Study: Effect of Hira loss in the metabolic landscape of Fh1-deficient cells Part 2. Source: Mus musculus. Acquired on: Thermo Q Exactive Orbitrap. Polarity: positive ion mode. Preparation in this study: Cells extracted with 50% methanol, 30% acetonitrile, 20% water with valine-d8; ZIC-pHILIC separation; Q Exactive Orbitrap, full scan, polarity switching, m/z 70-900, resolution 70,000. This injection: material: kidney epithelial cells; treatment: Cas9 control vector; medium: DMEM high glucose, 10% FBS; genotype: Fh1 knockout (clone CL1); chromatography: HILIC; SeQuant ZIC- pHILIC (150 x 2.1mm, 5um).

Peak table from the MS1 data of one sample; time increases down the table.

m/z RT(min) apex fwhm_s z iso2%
347.170 8.62 2.5e5 44 - -
377.141 8.62 2.4e5 8 - -
100.039 8.62 1.5e5 16 - -
416.156 8.62 1.2e5 13 - -
386.195 8.64 2.2e5 9 - -
88.076 8.66 6.4e5 5 - -
149.023 8.66 4.4e5 69 - -
298.096 8.66 4.0e5 60 - -
163.053 8.66 2.5e5 46 - -
123.055 8.66 2.5e5 42 - -
328.153 8.66 2.2e5 9 - -
158.081 8.66 2.2e5 41 - -
322.154 8.66 1.4e5 31 - -
277.199 8.66 1.3e5 18 - -
405.172 8.66 1.3e5 35 - -
254.994 8.66 1.2e5 38 - -
141.113 8.69 6.0e5 66 - -
401.195 8.69 4.5e5 23 1 -
313.175 8.69 3.4e5 40 1 -
288.253 8.69 3.1e5 60 - -
235.092 8.69 1.6e5 15 - -
125.107 8.69 1.5e5 51 - -
99.055 8.71 1.8e5 40 - -
116.107 8.71 1.2e5 35 - -
400.244 8.73 6.0e5 65 1 -
582.201 8.73 5.3e5 13 1 -
440.206 8.73 3.3e5 29 - -
403.232 8.75 9.4e5 72 1 -
197.103 8.75 7.3e5 16 1 -
371.113 8.75 7.1e5 11 1 -
276.196 8.75 4.7e5 40 - -
212.008 8.75 2.5e5 20 - -
245.150 8.75 1.5e5 20 - -
139.050 8.75 1.4e5 20 - -
146.027 8.75 1.2e5 40 - -
224.128 8.75 1.2e5 38 - -
241.154 8.77 6.1e5 45 - -
217.107 8.77 2.3e5 50 - -
177.054 8.77 1.4e5 39 - -
550.708 8.79 1.6e5 26 - -
90.055 8.81 1.0e6 13 - -
332.185 8.81 2.4e5 43 - -
212.112 8.81 2.2e5 21 - -
457.269 8.81 1.6e5 19 - -
425.214 8.81 1.3e5 32 - -
98.984 8.83 6.5e5 24 - -
136.062 8.83 4.7e5 46 - -
786.164 8.83 3.5e5 15 1 -
461.138 8.83 1.9e5 30 - -
221.138 8.83 1.6e5 43 - -
503.123 8.83 1.6e5 27 - -
288.225 8.83 1.4e5 43 - -
114.091 8.85 1.1e6 8 - -
247.129 8.85 8.0e5 14 1 -
246.181 8.85 4.7e5 26 1 -
226.080 8.85 1.7e5 11 - -
203.139 8.85 1.3e5 13 - -
472.208 8.85 1.2e5 20 - -
86.060 8.87 7.6e5 16 - -
187.071 8.87 2.0e5 14 - -
186.087 8.87 1.8e5 12 - -
427.154 8.87 1.4e5 24 - -
204.098 8.89 7.4e5 14 - -
212.180 8.89 2.5e5 16 - -
270.119 8.89 1.8e5 14 - -
305.159 8.89 1.4e5 24 - -
238.165 8.89 1.2e5 11 - -
239.149 8.91 1.2e5 28 - -
247.058 8.94 1.3e6 11 1 -
114.091 8.94 1.2e6 5 - -
656.252 8.94 5.1e5 32 1 -
486.281 8.94 2.1e5 30 - -
235.154 8.94 1.7e5 41 - -
430.071 8.94 1.5e5 25 - -
86.060 8.96 8.6e5 5 - -
269.039 8.96 6.5e5 10 - -
120.065 8.96 5.0e5 16 - -
342.202 8.96 4.4e5 29 1 -
144.982 8.96 3.7e5 16 - -
480.127 8.96 3.3e5 11 - -
111.066 8.96 3.2e5 61 - -
424.186 8.96 2.9e5 51 - -
474.161 8.96 1.8e5 15 - -
241.129 8.96 1.8e5 11 - -
432.068 8.96 1.4e5 31 - -
225.123 8.96 1.3e5 42 - -
361.222 8.96 1.2e5 38 - -
234.108 8.98 6.5e5 29 1 13
88.076 8.98 6.3e5 20 - -
212.112 8.98 2.6e5 6 - -
157.097 8.98 2.4e5 64 - -
183.078 8.98 2.1e5 10 - -
128.071 8.98 2.0e5 33 - -
150.058 8.98 1.6e5 39 - -
189.100 8.98 1.4e5 12 - -
425.178 8.98 1.4e5 38 - -
144.065 8.98 1.3e5 29 - -
147.080 8.98 1.2e5 26 - -
98.984 9.00 8.1e5 16 - -
124.087 9.00 5.9e5 67 - -
